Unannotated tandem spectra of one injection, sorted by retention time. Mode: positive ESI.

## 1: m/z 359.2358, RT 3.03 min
High, above 20% of base peak: 200.1429 183.1161 155.1209 141.1047 138.0942 132.1044 86.0985
Mid, 5-20%: 325.1823 283.1707 255.1754 245.1909 201.1447 171.1164 166.0896 156.1235 129.1050 120.0830 113.1099 110.0255 98.0257 87.0576
Low, below 5%: 279.1756 228.1635 228.1381 184.1185 142.1077 87.1018 84.0831

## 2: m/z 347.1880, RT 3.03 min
High, above 20% of base peak: 240.1383 187.1479 129.1046 120.0830 84.0828
Mid, 5-20%: 310.1813 301.1912 293.1541 258.1493 241.1239 226.1595 213.1265 181.1366 165.0209 159.0943 142.1248 136.0783 130.1071 121.0868 104.0554 103.0570 86.0985 70.0675
Low, below 5%: 195.1171 132.0837 130.0675 110.0739 101.0727

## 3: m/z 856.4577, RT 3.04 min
High, above 20% of base peak: 856.4570 644.3447 643.3415 496.2859 397.2156 284.1295
Mid, 5-20%: 709.4009 645.3465 610.3307 497.2875 497.2461 468.2913 398.2188 369.2202 285.1329 186.1272
Low, below 5%: 710.4038 625.3304 611.3337 524.2815 411.1958 399.2257 370.2233 300.1608 256.1339 247.1333 214.1229 155.0843

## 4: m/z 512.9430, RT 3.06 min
High, above 20% of base peak: 508.2632 437.2248 419.2126 391.2181 229.1054 213.1281 209.1051 201.1095 175.1109 153.1059 129.1048 118.0886 110.0736 86.0987
Mid, 5-20%: 507.2753 502.2609 490.2499 420.2160 409.2274 240.1394 181.1051 169.1367 136.0783 120.0834 84.0834 84.0465 72.0830 70.0672

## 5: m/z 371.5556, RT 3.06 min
High, above 20% of base peak: 369.2201 284.1454 258.1866 256.1498 161.1319 159.0946 144.1047 129.1046 127.0893 125.0731 84.0831
Mid, 5-20%: 368.2378 285.1487 272.1810 257.1539 209.0973 208.1118 199.1113 197.1327 187.0911 181.1013 175.0933 170.0637 146.1197 132.0830 130.0675 86.0986 70.0674

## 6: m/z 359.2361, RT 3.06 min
High, above 20% of base peak: 200.1431 183.1149 166.0889 155.1214 141.1048 132.1048 129.1045 120.0834 110.0730 86.0984 84.0831
Mid, 5-20%: 228.1417 224.1826 213.1302 201.1295 197.1687 171.1162 143.1206 138.0940 136.0783 130.1077 130.0682 113.1106 110.0257 103.0573 98.0263 87.0566 70.0684

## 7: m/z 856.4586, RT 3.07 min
High, above 20% of base peak: 856.4578 644.3458 643.3423 496.2863 397.2164 284.1298
Mid, 5-20%: 709.4022 645.3484 610.3314 497.2887 497.2467 468.2906 398.2190 369.2210 285.1328 214.1229 186.1277
Low, below 5%: 710.4054 625.3316 611.3340 582.3358 399.2269 370.2239 256.1337 247.1340 155.0846

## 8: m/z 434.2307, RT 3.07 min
High, above 20% of base peak: 263.1442 226.1230 217.1375 173.1309 136.0778 129.1049 120.0828 110.0733 86.0983 84.0831
Mid, 5-20%: 391.2424 306.1523 264.1454 256.1718 247.1105 245.1336 235.1208 201.1275 196.1019 183.1162 176.1233 141.1043 131.1211 116.0735 115.0897 84.0465 72.0837 70.0679

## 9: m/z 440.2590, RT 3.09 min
High, above 20% of base peak: 279.1409 244.1324 226.1224 206.1214 159.0947 136.0780 129.1048 120.0824 110.0728 86.0985 84.0829
Mid, 5-20%: 428.2957 357.1876 256.1693 205.1377 203.0855 197.1321 183.1522 169.1387 155.0837 147.0784 147.0467 132.1041 130.0522 116.0729 115.0887 84.0466 70.0676

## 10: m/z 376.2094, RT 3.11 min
High, above 20% of base peak: 263.1442 226.1233 197.1322 176.1216 129.1047 120.0831 110.0736 86.0986 84.0830 84.0466
Mid, 5-20%: 364.1827 354.1849 337.1572 264.1483 251.1556 244.1342 235.1239 234.1279 226.0871 215.1429 209.0963 198.0914 181.0644 166.0640 116.0728 102.0575 101.0728 70.0674

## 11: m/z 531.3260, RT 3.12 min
High, above 20% of base peak: 524.3301 425.2592 400.2380 383.2112 354.2212 240.1389 239.1550 233.1335 226.1230 213.1633 198.1278 197.1322 185.1686 175.1220 169.1370 129.1049 115.0888 86.0989 70.0676
Mid, 5-20%: 407.2485 401.2420 384.2138 356.2002 286.1577 261.1286 243.1496 136.0783 72.0830

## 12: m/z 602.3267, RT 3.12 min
High, above 20% of base peak: 358.1432 244.0974 226.0871 216.1022 200.1436 186.0909 158.0953 129.1044
Mid, 5-20%: 471.2304 407.2364 359.1417 341.1170 339.1730 324.0900 322.1463 285.1624 245.1011 244.1315 228.1399 227.0717 226.1596 226.1226 199.0751 183.1529 136.0776 87.0573 86.0981 70.0672

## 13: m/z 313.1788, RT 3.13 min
High, above 20% of base peak: 132.1051 129.1043 120.0831 86.0984 84.0825
Mid, 5-20%: 294.1869 239.1577 238.1595 212.1420 210.1647 203.1465 195.1165 185.1333 183.1534 170.1252 167.1223 166.0894 157.1392 156.1418 140.1088 138.1311 121.0846 111.0931 110.0733 104.0567 103.0565 101.0726 72.0829

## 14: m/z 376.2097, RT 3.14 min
High, above 20% of base peak: 263.1447 226.1232 197.1323 176.1221 129.1049 120.0833 116.0730 110.0738 86.0989 84.0830 84.0468 70.0675
Mid, 5-20%: 337.1593 264.1483 251.1548 244.1332 235.1243 234.1279 226.0875 223.1597 215.1426 209.0965 198.0915 181.0645 166.0640 136.0788 102.0573 101.0732

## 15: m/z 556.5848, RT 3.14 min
High, above 20% of base peak: 400.2397 383.2122 226.1231 216.1385 216.1027 201.1268 198.1271 175.1226 173.1322 169.1374 136.0781 129.1048 86.0988
Mid, 5-20%: 530.3050 425.2595 354.2209 286.1565 261.1300 243.1489 240.1399 239.1551 233.1339 197.1325 174.1346 115.0895 110.0736 84.0833 70.0675

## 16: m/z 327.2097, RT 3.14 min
High, above 20% of base peak: 269.1664 145.1004 110.0738 86.0991
Mid, 5-20%: 251.1547 237.1400 223.1586 220.1132 209.1446 166.0654 164.0736 157.1380 156.0793 136.0789 129.1042 120.0832 111.0760 74.0618
Low, below 5%: 270.1699 185.1698 185.1346 178.1383 164.1206 138.0684 101.0738 84.0828 84.0463 70.0675

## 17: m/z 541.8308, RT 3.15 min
High, above 20% of base peak: 428.2679 427.2642 330.2091 260.1662 211.1488 183.1531 147.0797 136.0785 130.0526 129.1046 86.0989
Mid, 5-20%: 414.2557 356.2088 355.7093 327.2206 308.2029 300.1912 299.1458 297.1640 256.1578 242.1595 233.1549 171.1168 143.1203 126.0573 101.0731 84.0467 70.0676

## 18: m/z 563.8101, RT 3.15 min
High, above 20% of base peak: 229.1597
Mid, 5-20%: 360.2020 316.1389 230.1624 203.1070 185.0959 175.1114 130.0891 104.0555
Low, below 5%: 428.2963 263.1438 240.1030 229.1070 215.1437 183.1534 159.0949 157.1006 141.0686 129.1045 70.0677

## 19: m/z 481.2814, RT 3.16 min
High, above 20% of base peak: 169.1372 136.0787 129.1051
Mid, 5-20%: 399.2684 292.1359 268.1718 254.1553 240.1388 203.1434 197.1329 181.1012 147.0472 137.0816 132.1048 120.0832 119.0519 84.0831
Low, below 5%: 275.1088 244.1335 226.1596 226.1232 202.0899 195.0802 157.1377 130.1071 91.0566 86.0991 70.0678

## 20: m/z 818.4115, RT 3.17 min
High, above 20% of base peak: 818.4113 494.2431 493.2401 326.1782 249.1152 245.1334 197.1327
Mid, 5-20%: 671.3552 623.2880 622.2853 570.3049 475.2294 457.2175 423.2334 396.1854 346.1837 327.1813 217.1383 169.1372 120.0833
Low, below 5%: 800.4000 604.2746 542.3099 495.2463 476.2318 378.1750 328.1742 221.1337

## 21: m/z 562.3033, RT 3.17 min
High, above 20% of base peak: 229.1598 185.0962
Mid, 5-20%: 360.2029 316.1395 230.1627 203.1069 175.1115 130.0892 104.0552
Low, below 5%: 263.1452 215.1435 186.0994 183.1536 173.1331 157.1005 141.0686 129.1050 86.0988 70.0675

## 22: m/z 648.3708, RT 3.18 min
High, above 20% of base peak: 398.2127 303.1368 285.1261 233.1551 216.1026
Mid, 5-20%: 648.3707 630.3589 517.2734 499.2614 416.2228 415.2649 399.2120 388.2272 370.2165 304.1403 302.1783 286.1211 284.1668 268.0989 245.1188 217.1052 215.1435 201.1277 199.0759 188.1065 181.0643 173.1326 105.0683

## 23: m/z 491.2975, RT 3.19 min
High, above 20% of base peak: 229.1597 136.0785
Mid, 5-20%: 235.1493 230.1629 70.0677
Low, below 5%: 236.1521 183.1532 137.0818

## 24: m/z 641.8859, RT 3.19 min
High, above 20% of base peak: 244.1347 147.0795
Mid, 5-20%: 245.1377 227.1073 201.1279 173.1324
Low, below 5%: 631.3539 503.2581 416.2236 398.2129 303.1363 216.1390 216.1025 130.0528 129.1047 86.0989 70.0675

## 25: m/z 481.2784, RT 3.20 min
High, above 20% of base peak: 217.1381 217.0872 173.1323 169.1372 136.0785 129.1050 120.0832 110.0736 86.0987
Mid, 5-20%: 254.1554 245.1342 245.0821 244.1362 240.1407 226.1587 216.1387 197.1334 183.1532 181.1016 181.0649 147.0800 137.0814 132.1050 130.0523 102.0574 84.0833 84.0467 70.0679

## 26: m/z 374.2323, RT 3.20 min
High, above 20% of base peak: 292.1723 256.1707 136.0786 129.1050 120.0833
Mid, 5-20%: 340.1941 275.1438 254.1550 247.1489 243.1400 242.1555 226.1240 210.1644 206.1220 198.1279 197.1337 181.1382 181.1007 147.0483 137.0820 132.1044 119.0522 115.0894 91.0567 86.0988 84.0835 84.0470 70.0682

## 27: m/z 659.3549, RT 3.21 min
High, above 20% of base peak: 245.1191 217.1384
Mid, 5-20%: 490.2489 489.2451 392.1906 268.1718 246.1228
Low, below 5%: 659.3538 560.2839 415.2438 387.2491 316.1720 218.1413 171.1161 169.1004 143.1204 120.0836 70.0678

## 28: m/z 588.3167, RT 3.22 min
High, above 20% of base peak: 588.3164 326.1787 263.1452 209.0970 197.1332 169.1376 166.0901
Mid, 5-20%: 392.1909 374.1797 327.1816 264.1483 198.1365 181.1015 170.1405 120.0836 70.0679
Low, below 5%: 423.2339 393.1942 375.1833 308.1675 298.1829 261.1296 233.1337 229.1230 227.1080 210.1003 199.1125 167.0931

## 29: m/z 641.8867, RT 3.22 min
High, above 20% of base peak: 302.1780 244.1348 147.0795
Mid, 5-20%: 270.1876 245.1377 227.1074 201.1279 185.0970 173.1321 129.1048 86.0994
Low, below 5%: 631.3544 503.2583 398.2141 373.2170 303.1810 303.1369 288.1607 216.1384 216.1035 213.0914 205.1221 197.1322 169.1385 136.0784 130.0529 101.0734 70.0681

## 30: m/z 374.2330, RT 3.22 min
High, above 20% of base peak: 241.1354 201.1275 183.1163 156.1046 146.1204 136.0792 129.1049 120.0835 102.0571 86.0987 84.0828 84.0467 70.0676
Mid, 5-20%: 340.1991 292.1716 256.1721 240.1416 226.1250 210.1657 197.1341 138.0931 137.0810 132.1051 119.0518 116.0727 115.0896 91.0580 72.0835

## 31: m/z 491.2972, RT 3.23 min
High, above 20% of base peak: 345.1925 344.1895 245.1309 229.1599 229.1233 227.1079 217.1392 199.1122 136.0789 129.1051 120.0833 86.0992 70.0679
Mid, 5-20%: 374.1796 326.1798 247.1340 235.1501 230.1644 228.1088 213.1272 203.1269 201.1288 200.1170 183.1167 121.0870 116.0730 110.0741 84.0837

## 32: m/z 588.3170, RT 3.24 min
High, above 20% of base peak: 588.3169 326.1790 263.1453 209.0970 197.1332 169.1376 166.0901
Mid, 5-20%: 392.1911 374.1799 327.1818 264.1486 198.1364 181.1014 170.1406 120.0836 70.0679
Low, below 5%: 423.2343 393.1940 375.1831 308.1678 298.1830 229.1239 227.1081 210.0999 199.1124 167.0934

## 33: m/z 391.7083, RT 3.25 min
High, above 20% of base peak: 310.1833 226.1602 217.1385 136.0792 129.1053 120.0839 104.0553
Mid, 5-20%: 311.1863 293.1557 245.1356 244.1710 234.1296 227.1627 175.0900 165.0584 159.0963 147.1161 130.1071 130.0686 121.0874 84.0833 70.0676
Low, below 5%: 373.2313 300.1765 218.1415 200.0742 182.0851 115.0899

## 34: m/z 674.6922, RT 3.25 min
High, above 20% of base peak: 636.3258 625.8193 625.3187 587.3183 559.7975 511.2690 508.2649 502.2647 437.2253 419.2141 409.2292 399.2131 355.1336 342.1922 243.1394 229.1065 226.0871 201.1102 197.1337 153.1064 132.1049 132.0797 129.1052 110.0738 102.0575 101.0738 86.0990 84.0473

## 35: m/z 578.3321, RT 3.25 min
High, above 20% of base peak: 300.1983 244.1351 201.1282 173.1326 147.0799
Mid, 5-20%: 357.2219 304.1193 286.1106 279.1402 245.1380 235.1494 227.1086 219.1181 202.1320 191.1225 171.0799 136.0787 129.1052 120.0837 116.0736 86.0992
Low, below 5%: 301.2014 280.1442 263.1458 255.1770 220.1216 174.1349 130.0535

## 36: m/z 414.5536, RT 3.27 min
High, above 20% of base peak: 263.1449 235.1226 226.1239 217.0869 181.0649 176.1218 139.0533 136.0429 129.1051 110.0739 102.0575 86.0987 84.0469
Mid, 5-20%: 382.1946 354.1857 264.1479 251.1557 244.1349 215.1435 199.0761 197.1333 166.0650 157.0642 131.1208 120.0836 88.0420 84.0831 70.0679

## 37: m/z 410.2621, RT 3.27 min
High, above 20% of base peak: 369.2582 329.2259 311.2148 256.1715 254.1559 233.1339 230.1551 136.0788 129.1050
Mid, 5-20%: 353.2268 341.2625 330.2285 327.2100 325.2314 281.1563 270.1877 263.1447 261.1288 212.1442 210.1648 181.1381 137.0816 118.0892 110.0740 86.0990 84.0835 72.0830 70.0678

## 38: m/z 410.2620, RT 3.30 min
High, above 20% of base peak: 329.2256 256.1711 254.1559 233.1336 230.1555 136.0788 129.1052
Mid, 5-20%: 369.2580 353.2255 341.2616 327.2093 325.2315 311.2150 281.1559 270.1877 238.1604 212.1445 210.1646 185.1694 183.1532 181.1373 137.0816 119.0518 118.0891 86.0986 84.0833 72.0833 70.0677

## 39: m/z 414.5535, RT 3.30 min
High, above 20% of base peak: 263.1458 217.0869 181.0646 176.1232 136.0786 129.1051 120.0831 110.0738 86.0989 84.0831 84.0467 70.0672
Mid, 5-20%: 251.1567 244.1345 235.1208 226.1249 225.1298 215.1430 197.1324 172.0649 166.0640 159.0955 154.0519 139.0526 136.0426 131.1205 102.0568 88.0418

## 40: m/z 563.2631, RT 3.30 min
High, above 20% of base peak: 329.1570 235.1127 207.1174 136.0786 120.0835
Mid, 5-20%: 400.2409 330.1622 283.1507 226.1235 208.1204 203.0897 182.0856 175.0939 173.1323 137.0817 133.0884 129.1053 121.0865 86.0990
Low, below 5%: 383.2122 233.1516 201.1279 183.1528 171.1164 165.0570 132.1046 104.0551 70.0679

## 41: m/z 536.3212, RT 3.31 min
High, above 20% of base peak: 440.2601 405.2213 400.2383 383.2122 295.1719 247.1128 242.1555 241.1233 225.1281 213.1277 208.1017 197.1328 185.1690 169.1372 136.0787 131.1207 129.1048 86.0990
Mid, 5-20%: 369.2220 264.1397 254.1555 246.1295 243.1556 226.1270 214.1601 175.1227 132.1053 70.0673

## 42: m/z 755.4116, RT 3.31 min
High, above 20% of base peak: 441.2632 440.2604 229.1600 212.1077
Mid, 5-20%: 755.4106 527.2577 423.2332 413.2133 343.2053 326.1802 316.1578 309.1554 230.1636 213.1111 184.1125 167.0850 86.0991
Low, below 5%: 738.3818 553.3486 510.2299 482.2368 442.2651 354.1738 325.1937 203.0721 195.0817 129.1054 70.0677

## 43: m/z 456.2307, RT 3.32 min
High, above 20% of base peak: 407.2381 310.1833 233.1005 226.1598 217.1383 185.0961 167.0852 129.1051 120.0834
Mid, 5-20%: 408.2414 326.1870 311.1856 293.1561 245.1339 244.1712 227.1630 218.1415 186.0991 182.0849 168.0876 140.0738 136.0784 130.1081 122.0627 104.0555 102.0574 84.0833 70.0679

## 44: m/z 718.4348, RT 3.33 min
High, above 20% of base peak: 244.1347 185.1691 169.1372
Mid, 5-20%: 621.3851 612.8573 612.3569 524.3312 514.7944 514.2944 504.2569 425.2596 423.1983 357.1856 354.2217 310.2194 298.2185 258.1138 245.1373 226.1239 213.1642 199.1479 197.1332 171.1531 147.0798
Low, below 5%: 525.3336 228.1392 227.1084 86.0992

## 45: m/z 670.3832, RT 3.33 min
High, above 20% of base peak: 440.2605 229.1597 226.1240 212.1077 201.0914 200.1069
Mid, 5-20%: 643.3918 632.3903 530.3062 524.3300 441.2644 425.2603 370.7274 354.2225 343.2039 326.1800 309.1545 303.1372 230.1634 218.1181 216.1399 216.1022 201.1267 195.0815 184.1129 183.1535 129.1055 70.0676

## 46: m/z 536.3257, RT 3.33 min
High, above 20% of base peak: 440.2602 407.2381 400.2386 383.2129 241.1239 233.1010 226.1597 217.1382 213.1271 197.1323 185.1686 185.0964 169.1371 167.0850 159.0957 136.0775 129.1049 120.0840 110.0734 86.0991 70.0678
Mid, 5-20%: 369.2208 326.1879 233.1335 175.1223 173.1317 131.1210 84.0832

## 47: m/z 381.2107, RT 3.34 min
High, above 20% of base peak: 277.1610 231.1295 197.1329 185.1681 176.1215 129.1049 120.0833 110.0738 86.0987 84.0830 84.0467 70.0683
Mid, 5-20%: 271.1925 263.1439 254.1681 251.1590 244.1351 237.1384 232.1320 226.1238 183.1541 180.1057 166.0909 136.0785 116.0722 112.0898 102.0577 72.0836

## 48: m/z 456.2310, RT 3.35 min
High, above 20% of base peak: 407.2384 310.1833 233.1010 226.1602 217.1380 185.0962 167.0858 129.1049 120.0836
Mid, 5-20%: 453.3543 408.2437 293.1564 245.1339 240.1399 217.0996 210.1541 195.0904 187.1483 168.0891 140.0743 136.0777 110.0742 104.0555 102.0574 86.0989 84.0831 84.0470 70.0679

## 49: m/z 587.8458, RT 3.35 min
High, above 20% of base peak: 348.2107 313.1585 285.1625 279.1485 226.1233 199.1853 186.0913 158.0959 141.0692 136.0785 110.0738
Mid, 5-20%: 543.3269 326.1779 295.1466 283.1505 268.1348 235.1232 233.1535 227.1809 212.1080 197.1331 181.1008 169.1373 159.0981 132.1054 129.1048 120.0836 86.0991

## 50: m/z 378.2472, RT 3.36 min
High, above 20% of base peak: 231.1292 229.1597 185.1695 120.0838 110.0736 86.0987
Mid, 5-20%: 265.1590 254.1633 251.1611 233.1555 230.1625 221.1340 217.1395 213.1641 183.1536 176.1114 172.1193 166.0898 159.0949 132.1045 130.0682 129.1049 121.0858 112.0901 84.0828 84.0474 72.0834 70.0680

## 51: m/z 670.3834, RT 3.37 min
High, above 20% of base peak: 259.1542 258.1503 169.1372 161.0959 129.1054
Mid, 5-20%: 455.2783 311.2219 310.2211 263.1445 260.1564 245.1196 229.1602 226.1226 217.0846 216.1043 214.1658 213.1661 212.1085 201.0921 200.1083 198.1315 197.1335 185.1694 166.0894 136.0794 120.0832 86.0988 70.0682

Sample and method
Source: Mus musculus
Instrument: impact
Method: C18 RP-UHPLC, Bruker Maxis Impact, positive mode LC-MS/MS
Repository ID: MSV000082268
